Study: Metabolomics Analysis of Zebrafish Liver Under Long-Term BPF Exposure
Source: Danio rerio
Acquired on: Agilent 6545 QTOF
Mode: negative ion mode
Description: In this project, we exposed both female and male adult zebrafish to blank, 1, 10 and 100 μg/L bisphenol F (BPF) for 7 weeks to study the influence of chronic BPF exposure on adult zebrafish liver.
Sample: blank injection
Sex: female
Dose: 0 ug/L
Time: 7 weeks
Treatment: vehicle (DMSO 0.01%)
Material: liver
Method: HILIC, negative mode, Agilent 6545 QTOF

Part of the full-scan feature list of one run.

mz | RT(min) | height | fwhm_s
117.021 | 5.95 | 5.0e2 | 13
236.079 | 5.96 | 6.8e2 | 7
195.052 | 5.98 | 5.4e3 | 8
147.031 | 5.98 | 1.6e3 | 58
310.127 | 6.00 | 2.1e3 | 6
383.115 | 6.00 | 9.1e2 | 8
298.116 | 6.01 | 1.8e4 | 6
112.989 | 6.01 | 6.0e2 | 19
165.042 | 6.03 | 4.0e3 | 10
118.053 | 6.05 | 3.8e4 | 7
130.064 | 6.05 | 1.8e4 | 8
310.079 | 6.05 | 3.2e3 | 7
292.069 | 6.05 | 1.6e3 | 7
74.026 | 6.05 | 9.7e2 | 8
261.133 | 6.05 | 8.1e2 | 6
392.202 | 6.05 | 5.6e2 | 5
88.042 | 6.06 | 2.8e4 | 8
292.017 | 6.06 | 2.0e3 | 9
174.018 | 6.10 | 2.3e3 | 11
367.052 | 6.11 | 1.1e3 | 5
297.974 | 6.11 | 1.0e3 | 4
175.027 | 6.13 | 1.5e5 | 8
115.005 | 6.13 | 1.7e3 | 9
87.010 | 6.13 | 1.5e3 | 11
316.035 | 6.13 | 6.6e2 | 5
351.058 | 6.15 | 7.7e3 | 6
300.041 | 6.16 | 7.5e3 | 12
318.097 | 6.16 | 1.9e3 | 8
171.007 | 6.18 | 1.3e3 | 8
358.047 | 6.18 | 6.4e2 | 7
359.044 | 6.20 | 2.5e3 | 6
381.111 | 6.20 | 5.9e2 | 7
167.998 | 6.21 | 1.2e3 | 9
124.009 | 6.23 | 4.9e5 | 9
249.023 | 6.23 | 4.0e4 | 8
79.958 | 6.23 | 9.9e3 | 10
499.052 | 6.23 | 3.4e3 | 7
624.066 | 6.23 | 1.1e3 | 9
749.081 | 6.23 | 7.3e2 | 14
374.037 | 6.23 | 6.1e2 | 6
111.949 | 6.23 | 5.3e2 | 6
874.096 | 6.25 | 6.0e2 | 14
81.954 | 6.26 | 5.1e2 | 8
320.093 | 6.28 | 1.0e3 | 10
808.119 | 6.35 | 1.3e3 | 8
403.557 | 6.35 | 9.4e2 | 8
196.030 | 6.38 | 5.6e2 | 5
297.974 | 6.40 | 3.7e3 | 6
279.077 | 6.40 | 9.4e2 | 8
270.078 | 6.43 | 1.8e3 | 5
365.137 | 6.45 | 5.2e2 | 9
145.063 | 6.48 | 7.6e4 | 8
127.052 | 6.48 | 1.9e3 | 8
128.036 | 6.48 | 5.8e2 | 10
291.132 | 6.50 | 2.5e3 | 7
300.132 | 6.51 | 9.0e2 | 8
313.114 | 6.51 | 9.0e2 | 7
154.063 | 6.53 | 7.7e3 | 14
195.052 | 6.53 | 4.3e3 | 16
319.028 | 6.53 | 2.3e3 | 11
131.047 | 6.58 | 6.8e3 | 7
487.179 | 6.58 | 3.6e3 | 7
205.037 | 6.58 | 2.0e3 | 8
113.037 | 6.58 | 6.5e2 | 7
82.955 | 6.58 | 5.7e2 | 43
473.163 | 6.61 | 2.7e3 | 7
337.078 | 6.61 | 2.2e3 | 9
305.013 | 6.61 | 9.4e2 | 8
129.020 | 6.63 | 9.2e2 | 21
533.136 | 6.63 | 6.7e2 | 12
89.026 | 6.63 | 5.6e2 | 25
191.021 | 6.64 | 2.3e3 | 26
496.179 | 6.64 | 1.6e3 | 12
683.225 | 6.64 | 9.0e2 | 10
143.036 | 6.64 | 6.4e2 | 25
116.930 | 6.64 | 6.3e2 | 17
377.086 | 6.64 | 6.1e2 | 12
161.047 | 6.66 | 7.3e3 | 19
194.907 | 6.66 | 8.9e2 | 28
466.124 | 6.66 | 8.2e2 | 11
208.936 | 6.66 | 4.8e2 | 7
172.959 | 6.68 | 5.0e3 | 12
341.110 | 6.68 | 3.3e3 | 20
664.118 | 6.68 | 2.6e3 | 8
154.949 | 6.68 | 8.0e2 | 11
101.025 | 6.68 | 7.8e2 | 20
446.116 | 6.68 | 7.0e2 | 19
173.959 | 6.68 | 4.9e2 | 11
104.036 | 6.69 | 2.9e3 | 7
286.061 | 6.69 | 2.4e3 | 9
179.057 | 6.69 | 2.2e3 | 20
446.152 | 6.69 | 1.9e3 | 6
147.031 | 6.69 | 1.7e3 | 30
131.037 | 6.69 | 1.5e3 | 7
209.032 | 6.69 | 1.0e3 | 18
278.001 | 6.69 | 8.5e2 | 7
232.926 | 6.69 | 8.0e2 | 10
173.010 | 6.73 | 9.9e2 | 7
175.049 | 6.74 | 9.8e2 | 6
236.024 | 6.74 | 9.0e2 | 8
